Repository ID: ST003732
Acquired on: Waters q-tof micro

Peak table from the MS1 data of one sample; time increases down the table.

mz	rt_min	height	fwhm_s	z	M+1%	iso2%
762.599	4.11	4.3e3	4	-	-	-
688.527	4.11	2.4e3	3	-	-	-
722.570	4.11	2.0e3	7	-	-	-
817.573	4.11	2.7e3	3	-	-	-
898.554	4.11	2.5e3	5	1	56	-
842.573	4.11	2.4e3	5	-	-	-
191.179	4.11	2.2e3	2	-	-	-
409.382	4.12	3.3e3	2	-	-	-
678.541	4.12	2.9e3	3	-	-	-
750.550	4.12	2.6e3	4	-	-	-
813.549	4.12	2.2e3	4	-	-	-
796.503	4.12	1.5e3	4	-	-	-
822.526	4.12	2.6e3	3	-	-	-
815.573	4.12	2.6e3	2	-	-	-
861.607	4.12	2.4e3	2	-	-	-
882.593	4.12	2.1e3	8	1	42	-
781.550	4.13	1.8e3	4	-	-	-
816.576	4.13	4.3e3	1	-	-	-
714.502	4.13	4.2e3	4	-	-	-
714.546	4.13	4.2e3	2	-	-	-
552.504	4.13	2.5e3	3	-	-	-
875.562	4.13	1.6e3	3	1	64	-
779.596	4.13	1.4e3	2	-	-	-
859.523	4.13	3.3e3	4	1	68	-
691.544	4.13	1.8e3	2	-	-	-
818.554	4.13	1.7e3	3	-	-	-
840.567	4.13	1.5e3	3	-	-	-
652.543	4.13	1.4e3	1	-	-	-
586.437	4.14	6.3e3	3	1	48	-
615.533	4.14	3.6e3	3	-	-	-
760.515	4.14	2.8e3	5	1	34	-
544.459	4.14	1.8e3	2	-	-	-
834.512	4.14	1.5e3	5	-	-	-
814.570	4.14	4.8e3	3	-	-	-
715.517	4.14	4.1e3	4	-	-	-
857.589	4.14	2.9e3	2	-	-	-
822.590	4.14	2.4e3	5	1	28	-
761.536	4.14	1.9e3	3	-	-	-
551.503	4.15	5.2e3	3	-	-	-
796.510	4.15	1.8e3	2	-	-	-
770.490	4.15	1.8e3	2	-	-	-
812.523	4.15	7.9e3	3	1	37	-
786.507	4.15	5.4e3	2	1	49	-
676.525	4.15	4.2e3	2	1	29	-
885.543	4.15	3.6e3	3	1	49	-
786.579	4.15	3.1e3	3	-	-	-
776.569	4.15	2.3e3	3	-	-	-
880.588	4.16	9.7e3	8	1	58	-
752.551	4.16	6.7e3	2	-	-	-
744.485	4.16	3.4e3	4	1	52	25
930.608	4.17	8.6e3	3	1	63	-
623.502	4.17	6.6e3	3	1	45	-
649.519	4.17	5.9e3	4	-	-	-
736.557	4.17	1.9e3	2	-	-	-
341.306	4.17	5.4e3	2	-	-	-
583.325	4.17	2.9e3	3	-	-	-
891.575	4.17	1.4e3	2	-	-	-
816.556	4.18	9.7e3	3	1	48	-
932.616	4.18	2.7e3	3	-	-	-
702.544	4.18	2.1e3	5	-	-	-
925.516	4.18	1.9e3	2	1	50	-
707.033	4.18	8.1e3	1	-	-	-
707.174	4.18	6.9e3	1	1	14	-
793.547	4.18	5.0e3	1	-	-	-
842.574	4.18	3.1e3	1	1	56	-
708.314	4.18	1.9e3	2	-	-	-
707.322	4.18	1.8e3	2	-	-	-
707.799	4.18	1.8e3	2	-	-	-
645.542	4.18	1.7e3	2	1	37	-
885.537	4.18	1.6e3	3	-	-	-
794.573	4.19	1.9e3	2	-	-	-
844.613	4.19	3.4e3	3	-	-	-
842.567	4.19	2.1e3	2	-	-	-
732.469	4.19	2.1e3	2	-	-	-
538.522	4.19	2.1e3	3	-	-	-
818.567	4.19	1.9e3	2	-	-	-
703.820	4.19	1.4e3	2	-	-	-
798.582	4.20	2.1e3	5	-	-	-
774.547	4.20	2.1e3	4	-	-	-
725.555	4.20	7.6e3	3	1	49	-
812.598	4.20	4.3e3	6	1	22	-
821.587	4.20	3.5e3	4	-	-	-
885.620	4.20	2.8e3	2	-	-	-
641.551	4.20	2.0e3	4	1	44	-
688.488	4.20	1.7e3	2	-	-	-
748.529	4.20	9.9e3	10	-	-	-
846.601	4.20	3.1e3	3	1	45	-
714.510	4.21	3.2e3	5	-	-	-
185.077	4.21	2.6e3	6	-	-	-
758.493	4.21	1.4e3	1	-	-	-
782.861	4.21	2.4e3	2	-	-	-
691.548	4.21	1.4e3	4	-	-	-
510.489	4.21	9.7e3	3	1	37	-
732.280	4.22	2.2e3	1	-	-	-
733.475	4.22	1.5e3	5	-	-	-
733.618	4.22	4.8e3	3	-	-	-
732.222	4.22	1.5e3	3	-	-	-
734.209	4.23	1.1e4	2	-	-	-
733.351	4.23	7.3e3	2	2	135	-
734.284	4.23	3.4e3	2	-	-	-
